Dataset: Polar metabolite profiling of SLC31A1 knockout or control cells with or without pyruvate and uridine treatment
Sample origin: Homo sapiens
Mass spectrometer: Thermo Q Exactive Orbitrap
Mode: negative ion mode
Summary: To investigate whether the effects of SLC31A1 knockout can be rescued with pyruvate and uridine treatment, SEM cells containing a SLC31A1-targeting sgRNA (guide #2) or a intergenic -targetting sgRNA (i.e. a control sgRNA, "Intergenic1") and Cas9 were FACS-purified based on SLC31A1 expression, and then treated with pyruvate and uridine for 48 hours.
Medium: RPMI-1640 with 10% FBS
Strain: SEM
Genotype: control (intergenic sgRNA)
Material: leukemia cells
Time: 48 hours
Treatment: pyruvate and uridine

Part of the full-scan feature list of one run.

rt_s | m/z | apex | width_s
795 | 80.965 | 7.4e5 | 28
795 | 265.020 | 8.7e4 | 16
797 | 420.051 | 9.9e4 | 17
799 | 146.046 | 1.1e5 | 23
799 | 129.039 | 8.0e4 | 324
800 | 345.059 | 1.2e5 | 14
800 | 216.052 | 1.8e5 | 12
800 | 159.528 | 1.7e5 | 12
800 | 663.116 | 7.8e4 | 9
801 | 342.045 | 4.0e5 | 14
801 | 533.079 | 1.2e5 | 26
802 | 240.052 | 5.2e5 | 12
802 | 289.020 | 4.0e5 | 14
802 | 435.079 | 2.4e5 | 63
802 | 355.052 | 1.0e5 | 14
802 | 487.073 | 9.5e4 | 17
802 | 286.021 | 8.7e4 | 13
802 | 364.027 | 8.6e4 | 12
802 | 284.041 | 8.2e4 | 11
802 | 172.062 | 7.8e4 | 14
804 | 275.041 | 1.5e6 | 16
805 | 197.009 | 3.4e5 | 28
805 | 479.068 | 2.2e5 | 84
805 | 227.020 | 2.2e5 | 34
805 | 433.063 | 1.9e5 | 62
805 | 437.058 | 1.7e5 | 19
808 | 424.056 | 8.0e4 | 15
811 | 331.031 | 3.5e5 | 80
812 | 273.025 | 2.0e5 | 22
812 | 317.016 | 8.2e4 | 55
814 | 359.026 | 7.6e4 | 14
816 | 259.010 | 2.5e5 | 14
816 | 99.020 | 7.1e4 | 313
817 | 393.032 | 1.2e5 | 17
817 | 153.113 | 7.2e4 | 20
820 | 349.031 | 9.4e4 | 20
820 | 112.988 | 2.0e5 | 22
822 | 285.025 | 2.4e5 | 17
825 | 271.010 | 2.0e5 | 18
826 | 395.047 | 7.4e4 | 20
826 | 442.933 | 8.4e4 | 19
828 | 336.058 | 7.1e4 | 12
830 | 237.125 | 1.2e5 | 317
831 | 112.988 | 2.0e5 | 6
833 | 359.062 | 1.0e5 | 29
834 | 541.068 | 1.4e5 | 17
835 | 275.041 | 7.7e5 | 12
836 | 135.030 | 1.5e6 | 108
836 | 169.014 | 1.9e5 | 17
845 | 131.083 | 5.4e5 | 23
845 | 116.929 | 3.1e5 | 59
847 | 183.113 | 7.0e5 | 23
847 | 214.000 | 5.8e5 | 105
847 | 195.087 | 2.2e5 | 25
847 | 170.010 | 2.0e5 | 129
847 | 254.982 | 1.8e5 | 15
847 | 178.060 | 1.1e5 | 22
848 | 445.063 | 9.0e4 | 20
848 | 105.019 | 7.2e5 | 40
850 | 138.094 | 1.4e5 | 25
851 | 235.079 | 8.0e4 | 22
859 | 194.906 | 2.9e5 | 50
859 | 118.999 | 1.2e5 | 17
862 | 417.068 | 1.5e5 | 101
868 | 198.954 | 1.1e5 | 243
869 | 381.969 | 7.7e4 | 17
870 | 373.042 | 1.1e5 | 14
871 | 507.063 | 1.0e5 | 33
871 | 384.004 | 1.0e5 | 14
871 | 105.019 | 6.6e5 | 6
873 | 254.982 | 9.6e4 | 17
876 | 154.003 | 7.0e4 | 14
880 | 432.943 | 1.0e5 | 17
881 | 322.981 | 1.5e5 | 23
882 | 366.971 | 1.3e5 | 26
882 | 112.988 | 1.8e5 | 9
882 | 167.976 | 1.0e5 | 17
882 | 212.973 | 7.2e4 | 20
884 | 168.984 | 1.3e5 | 23
884 | 138.002 | 8.7e4 | 33
885 | 378.988 | 2.0e5 | 15
885 | 444.948 | 1.0e5 | 17
887 | 112.988 | 2.0e5 | 8
888 | 275.041 | 1.3e5 | 14
888 | 105.019 | 6.7e5 | 14
888 | 117.019 | 4.7e5 | 14
888 | 238.892 | 8.2e4 | 20
890 | 89.024 | 4.8e5 | 34
900 | 503.049 | 1.1e5 | 11
901 | 112.988 | 1.5e5 | 6
902 | 105.019 | 6.8e5 | 19
902 | 121.030 | 2.8e5 | 28
902 | 141.002 | 1.8e5 | 19
904 | 111.009 | 5.7e5 | 23
904 | 99.009 | 5.0e5 | 23
905 | 335.008 | 1.3e5 | 22
905 | 228.999 | 1.3e5 | 12
905 | 382.966 | 1.2e5 | 27
909 | 479.068 | 1.1e5 | 40
910 | 111.009 | 5.5e5 | 9
910 | 389.476 | 7.3e4 | 17
912 | 258.921 | 1.6e5 | 228
918 | 112.988 | 1.8e5 | 14
919 | 111.009 | 5.6e5 | 12
923 | 135.945 | 8.3e4 | 231
924 | 117.019 | 4.3e5 | 8
927 | 105.019 | 6.4e5 | 6
929 | 406.903 | 1.5e5 | 146
930 | 363.977 | 2.9e5 | 19
933 | 99.009 | 4.7e5 | 19
933 | 117.019 | 4.0e5 | 8
935 | 89.024 | 4.7e5 | 20
935 | 112.988 | 1.6e5 | 5
938 | 117.019 | 4.4e5 | 11
938 | 109.041 | 2.2e5 | 395
940 | 111.009 | 5.0e5 | 8
940 | 112.988 | 1.5e5 | 6
943 | 381.988 | 1.3e5 | 18
944 | 91.022 | 2.5e5 | 28
945 | 298.914 | 7.2e4 | 179
947 | 232.925 | 1.2e5 | 155
950 | 111.009 | 5.1e5 | 11
950 | 121.030 | 2.9e5 | 54
952 | 166.054 | 9.7e4 | 336
955 | 89.024 | 4.6e5 | 14
958 | 111.009 | 5.1e5 | 9
961 | 425.971 | 8.7e4 | 17
961 | 533.059 | 8.7e4 | 17
964 | 117.019 | 4.4e5 | 5
966 | 105.019 | 6.6e5 | 28
966 | 99.009 | 4.6e5 | 6
966 | 89.024 | 4.4e5 | 12
968 | 172.958 | 7.1e5 | 230
968 | 112.988 | 1.5e5 | 6
968 | 173.958 | 8.7e4 | 180
969 | 154.948 | 3.0e5 | 231
969 | 121.030 | 2.7e5 | 59
971 | 99.009 | 4.3e5 | 5
972 | 328.925 | 2.1e5 | 175
974 | 112.988 | 1.3e5 | 5
977 | 250.948 | 1.6e5 | 141
978 | 99.009 | 4.6e5 | 5
978 | 112.988 | 1.4e5 | 9
985 | 357.010 | 7.3e4 | 16
988 | 89.024 | 4.5e5 | 30
988 | 117.019 | 4.1e5 | 16
989 | 111.009 | 5.2e5 | 5
997 | 99.009 | 4.5e5 | 6
997 | 112.988 | 1.6e5 | 5
1002 | 111.009 | 4.8e5 | 16
1005 | 112.988 | 1.4e5 | 9
1006 | 111.009 | 4.9e5 | 5
1008 | 105.019 | 6.7e5 | 17
1008 | 172.970 | 1.1e5 | 160
1011 | 123.999 | 2.7e5 | 116
1011 | 112.988 | 1.4e5 | 6
1013 | 99.009 | 4.5e5 | 16
1014 | 117.019 | 3.9e5 | 8
1019 | 117.019 | 4.0e5 | 5
1020 | 101.024 | 2.4e5 | 14
1030 | 99.009 | 4.4e5 | 19
1031 | 112.988 | 1.4e5 | 17
1031 | 314.886 | 8.8e4 | 127
1037 | 365.993 | 1.7e5 | 25
1037 | 204.913 | 8.0e4 | 64
1041 | 154.960 | 9.8e4 | 152
1041 | 254.919 | 9.3e4 | 82
1042 | 89.024 | 5.0e5 | 140
1042 | 99.009 | 4.6e5 | 12
1045 | 112.988 | 1.4e5 | 6
1047 | 244.906 | 9.3e4 | 32
1047 | 246.930 | 8.6e4 | 44
1048 | 310.878 | 7.0e4 | 20
1053 | 111.009 | 5.3e5 | 27
1053 | 99.009 | 4.8e5 | 109
1053 | 117.019 | 4.6e5 | 145
1053 | 112.988 | 1.7e5 | 16
1053 | 120.972 | 9.1e4 | 73
1055 | 105.019 | 6.4e5 | 49
1055 | 121.029 | 3.0e5 | 148
1055 | 119.035 | 9.9e4 | 71
1058 | 838.397 | 1.3e5 | 7
1059 | 122.972 | 1.4e5 | 12
1059 | 767.751 | 9.6e4 | 8
1059 | 200.958 | 9.1e4 | 15
1059 | 74.962 | 8.8e4 | 15
1061 | 162.953 | 3.7e5 | 7
1061 | 115.004 | 1.7e5 | 15
1061 | 122.963 | 1.4e5 | 7
1061 | 372.894 | 1.3e5 | 35
1062 | 96.977 | 1.5e5 | 63
1062 | 236.998 | 9.6e4 | 6
1062 | 116.962 | 7.9e4 | 6
1063 | 163.014 | 1.9e5 | 12
1063 | 115.076 | 1.2e5 | 6
1063 | 146.987 | 8.7e4 | 6
1063 | 103.028 | 8.3e4 | 10
1063 | 416.842 | 7.4e4 | 4
1065 | 91.638 | 2.1e5 | 18
1065 | 571.822 | 1.8e5 | 19
1065 | 79.865 | 1.7e5 | 12
1065 | 335.931 | 8.6e4 | 28
1065 | 242.946 | 7.0e4 | 11
1066 | 458.827 | 1.8e5 | 21
1066 | 248.895 | 1.7e5 | 15
1066 | 226.018 | 1.5e6 | 87
1066 | 164.978 | 1.1e6 | 32
1066 | 180.926 | 6.1e5 | 21
1066 | 246.898 | 5.5e5 | 22
1066 | 286.891 | 4.8e5 | 21
1066 | 352.863 | 4.6e5 | 20
1066 | 392.855 | 3.9e5 | 16
1066 | 134.973 | 3.2e5 | 26
1066 | 122.972 | 2.6e5 | 13
1066 | 225.969 | 2.3e5 | 11
1066 | 489.853 | 1.8e5 | 23
1066 | 140.934 | 1.5e5 | 21
1066 | 205.974 | 1.5e5 | 28
1066 | 655.291 | 1.3e5 | 7
1066 | 86.025 | 1.1e5 | 279
1066 | 478.858 | 9.8e4 | 25
1066 | 661.776 | 8.8e4 | 10
1068 | 354.860 | 1.3e5 | 22
1068 | 296.907 | 7.5e5 | 27
1068 | 162.953 | 6.3e5 | 13
1068 | 182.989 | 2.1e5 | 13
1068 | 138.999 | 1.7e5 | 12
1068 | 288.887 | 1.6e5 | 13
1068 | 720.768 | 1.5e5 | 6
1068 | 165.041 | 1.4e5 | 7
1068 | 246.981 | 1.0e5 | 13
1068 | 76.199 | 1.0e5 | 13
1068 | 146.025 | 9.4e4 | 7
1069 | 453.850 | 1.3e6 | 19
1069 | 420.864 | 1.3e5 | 15
1069 | 440.811 | 7.9e4 | 6
1069 | 359.892 | 1.6e6 | 23
1069 | 401.370 | 1.5e6 | 19
1069 | 579.812 | 1.5e6 | 17
1069 | 253.927 | 1.4e6 | 28
1069 | 482.871 | 1.3e6 | 22
1069 | 399.884 | 1.2e6 | 22
1069 | 227.948 | 1.1e6 | 22
1069 | 368.885 | 1.1e6 | 19
1069 | 256.927 | 7.5e5 | 28
1069 | 269.928 | 5.7e5 | 25
1069 | 633.297 | 5.3e5 | 16
1069 | 860.053 | 5.3e5 | 22
1069 | 613.301 | 5.2e5 | 16
1069 | 772.250 | 4.9e5 | 19
1069 | 190.944 | 4.5e5 | 28
1069 | 270.929 | 4.1e5 | 25
1069 | 244.963 | 3.8e5 | 29
1069 | 792.746 | 3.4e5 | 10
1069 | 156.955 | 2.7e5 | 23
1069 | 162.904 | 2.6e5 | 10
1069 | 580.314 | 2.5e5 | 13
1069 | 162.971 | 2.3e5 | 6
1069 | 182.923 | 2.2e5 | 22
1069 | 335.398 | 2.1e5 | 19
1069 | 754.422 | 1.9e5 | 10
1069 | 211.953 | 1.9e5 | 25
1069 | 230.947 | 1.7e5 | 23
1069 | 220.919 | 1.7e5 | 13
1069 | 334.733 | 1.4e5 | 17
1069 | 840.763 | 1.3e5 | 7
1069 | 294.769 | 1.3e5 | 19
1069 | 527.330 | 1.2e5 | 16
1069 | 364.880 | 1.1e5 | 6
1069 | 297.914 | 1.0e5 | 12
1070 | 362.891 | 4.3e5 | 22
1070 | 468.855 | 2.8e5 | 22
1070 | 400.814 | 2.3e5 | 23
1070 | 334.855 | 2.0e5 | 25
1070 | 228.908 | 1.8e5 | 28
1070 | 294.876 | 1.7e5 | 18
1070 | 698.277 | 1.1e5 | 26
1070 | 540.820 | 8.1e4 | 16
1071 | 295.907 | 1.5e6 | 26
1071 | 163.964 | 1.1e6 | 31
1071 | 82.975 | 9.7e5 | 29
1071 | 739.261 | 5.0e5 | 22
1071 | 759.766 | 3.1e5 | 22
1071 | 779.764 | 2.9e5 | 7
1071 | 79.865 | 2.8e5 | 9
1071 | 315.402 | 2.2e5 | 12
1071 | 377.910 | 1.7e5 | 16
1071 | 648.121 | 1.5e5 | 6
1071 | 143.108 | 1.2e5 | 7
1071 | 401.085 | 1.2e5 | 13
1071 | 73.727 | 8.7e4 | 23
1071 | 284.959 | 8.6e4 | 13
1072 | 683.444 | 5.7e5 | 15
1072 | 140.978 | 1.4e6 | 35
1072 | 230.936 | 1.2e6 | 28
1072 | 877.713 | 1.2e6 | 20
1072 | 164.964 | 9.7e5 | 29
1072 | 732.095 | 9.2e5 | 16
1072 | 838.063 | 8.8e5 | 22
1072 | 189.943 | 8.7e5 | 32
1072 | 864.724 | 7.5e5 | 22
1072 | 666.282 | 6.8e5 | 19
1072 | 522.863 | 6.3e5 | 21
1072 | 983.678 | 6.2e5 | 18
1072 | 124.002 | 5.6e5 | 40
1072 | 295.405 | 5.6e5 | 20
1072 | 654.791 | 5.1e5 | 13
1072 | 845.730 | 3.2e5 | 15
1072 | 560.819 | 3.1e5 | 18
1072 | 866.723 | 2.4e5 | 9
1072 | 82.973 | 2.0e5 | 23
1072 | 683.779 | 1.9e5 | 12
1072 | 85.752 | 1.2e5 | 7
1072 | 697.109 | 1.2e5 | 3
1072 | 228.844 | 1.2e5 | 9
1072 | 401.080 | 1.1e5 | 22
1072 | 587.852 | 1.0e5 | 15
1072 | 586.819 | 1.0e5 | 16
1072 | 441.894 | 8.8e4 | 16
1072 | 254.929 | 8.3e4 | 19
1073 | 601.806 | 1.1e5 | 10
1074 | 144.975 | 1.5e6 | 41
1074 | 758.759 | 1.3e6 | 22
1074 | 908.712 | 1.2e6 | 20
1074 | 206.950 | 1.2e6 | 32
1074 | 312.915 | 1.1e6 | 28
1074 | 897.709 | 1.0e6 | 19
1074 | 272.921 | 1.0e6 | 17
1074 | 484.850 | 7.4e5 | 18
1074 | 950.693 | 7.0e5 | 16
1074 | 526.828 | 6.7e5 | 19
1074 | 296.920 | 5.9e5 | 21
1074 | 767.419 | 5.2e5 | 22
1074 | 719.266 | 4.5e5 | 20
1074 | 792.246 | 4.3e5 | 15
1074 | 402.884 | 4.2e5 | 22
1074 | 147.963 | 4.1e5 | 37
1074 | 91.639 | 3.8e5 | 15
1074 | 633.798 | 3.6e5 | 12
1074 | 825.064 | 3.3e5 | 7
1074 | 673.800 | 3.1e5 | 9
1074 | 898.210 | 3.0e5 | 7
1074 | 567.832 | 2.9e5 | 11
1074 | 150.963 | 2.8e5 | 23
1074 | 165.973 | 2.7e5 | 18
1074 | 760.759 | 2.4e5 | 9
1074 | 378.886 | 2.2e5 | 4
1074 | 580.815 | 2.1e5 | 12
1074 | 103.413 | 1.9e5 | 16
1074 | 116.962 | 1.9e5 | 16
1074 | 789.743 | 1.8e5 | 9
1074 | 356.904 | 1.8e5 | 6
1074 | 838.398 | 1.7e5 | 6
1074 | 394.852 | 1.6e5 | 16
1074 | 498.819 | 1.6e5 | 4
1074 | 83.014 | 1.5e5 | 6
1074 | 82.087 | 1.3e5 | 13
1074 | 98.024 | 1.2e5 | 9
1074 | 100.219 | 1.2e5 | 22
1074 | 103.028 | 1.1e5 | 10
1074 | 111.020 | 1.1e5 | 10
1074 | 412.886 | 1.0e5 | 25
1074 | 349.389 | 9.8e4 | 13
1074 | 82.086 | 9.5e4 | 15
1074 | 352.945 | 7.8e4 | 6
1075 | 465.856 | 6.2e5 | 21
1075 | 560.318 | 4.5e5 | 16
1075 | 696.775 | 3.4e5 | 10
1075 | 481.887 | 3.2e5 | 22
1075 | 600.818 | 1.3e5 | 11
1075 | 574.821 | 9.4e4 | 20
1075 | 684.111 | 7.8e4 | 10
1075 | 184.968 | 1.5e6 | 37
1075 | 277.925 | 9.9e5 | 26
1075 | 802.743 | 8.0e5 | 25
1075 | 719.768 | 7.6e5 | 20
1075 | 190.955 | 7.3e5 | 29
1075 | 754.088 | 7.2e5 | 19
1075 | 686.281 | 7.1e5 | 6
1075 | 789.408 | 6.8e5 | 18
1075 | 970.689 | 6.5e5 | 16
1075 | 873.384 | 4.9e5 | 10
1075 | 375.923 | 4.6e5 | 23
1075 | 408.884 | 4.0e5 | 19
1075 | 653.798 | 3.6e5 | 20
1075 | 505.848 | 3.0e5 | 22
1075 | 767.752 | 2.9e5 | 6
1075 | 726.780 | 2.8e5 | 18
1075 | 812.748 | 2.6e5 | 13
1075 | 692.786 | 2.3e5 | 23
1075 | 944.027 | 2.2e5 | 18
1075 | 168.962 | 2.1e5 | 35
1075 | 360.894 | 2.0e5 | 13
1075 | 719.099 | 1.9e5 | 6
1075 | 400.655 | 1.3e5 | 20
1075 | 350.929 | 1.2e5 | 15
1075 | 112.988 | 9.4e4 | 6
1075 | 161.976 | 9.0e4 | 7
1075 | 654.303 | 8.4e4 | 4
1076 | 237.932 | 4.2e5 | 25
